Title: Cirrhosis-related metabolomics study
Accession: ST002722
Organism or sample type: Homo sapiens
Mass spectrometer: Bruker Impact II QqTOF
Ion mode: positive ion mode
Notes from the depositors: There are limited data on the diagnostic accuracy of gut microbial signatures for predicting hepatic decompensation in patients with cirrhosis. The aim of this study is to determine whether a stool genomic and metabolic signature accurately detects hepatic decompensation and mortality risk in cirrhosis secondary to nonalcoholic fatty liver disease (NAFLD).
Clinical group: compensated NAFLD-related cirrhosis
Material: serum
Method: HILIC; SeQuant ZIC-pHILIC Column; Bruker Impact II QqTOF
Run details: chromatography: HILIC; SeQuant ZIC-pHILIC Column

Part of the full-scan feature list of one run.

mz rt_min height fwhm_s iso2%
144.066 10.60 1.9e3 12 -
114.055 10.60 8.3e2 27 -
496.887 10.60 7.5e2 21 -
177.087 10.65 1.7e3 12 -
127.039 10.65 1.5e3 15 -
113.000 10.65 1.1e3 24 -
512.905 10.65 8.3e2 27 -
698.791 10.65 5.6e2 24 -
125.072 10.65 5.1e2 22 -
310.113 10.69 2.5e3 15 -
278.122 10.69 1.7e3 13 -
332.142 10.69 9.5e2 26 -
171.096 10.69 8.3e2 26 -
312.110 10.69 7.9e2 14 -
175.119 10.69 7.8e2 12 -
328.138 10.74 1.7e3 16 -
574.295 10.74 1.5e3 10 -
338.190 10.79 5.3e2 10 -
522.201 10.82 7.2e2 22 -
291.118 10.83 1.4e3 27 -
119.089 10.85 6.0e2 24 -
218.125 10.85 5.9e2 9 -
274.089 10.86 5.8e2 11 -
169.059 10.88 9.2e2 12 -
191.066 10.88 1.0e3 8 -
302.120 10.91 1.0e3 13 -
198.098 10.92 2.4e3 11 -
157.171 10.92 6.4e2 7 -
331.110 10.94 1.2e3 20 -
201.097 10.97 5.5e2 8 -
332.138 10.97 5.8e2 10 -
72.081 10.97 4.5e2 8 -
203.076 11.00 8.5e2 8 -
159.051 11.03 1.2e3 44 -
141.040 11.03 8.4e2 39 -
311.133 11.03 5.3e2 7 -
217.039 11.03 1.2e3 14 -
158.997 11.05 9.9e2 26 -
116.986 11.07 9.3e2 32 -
212.096 11.07 6.0e2 5 -
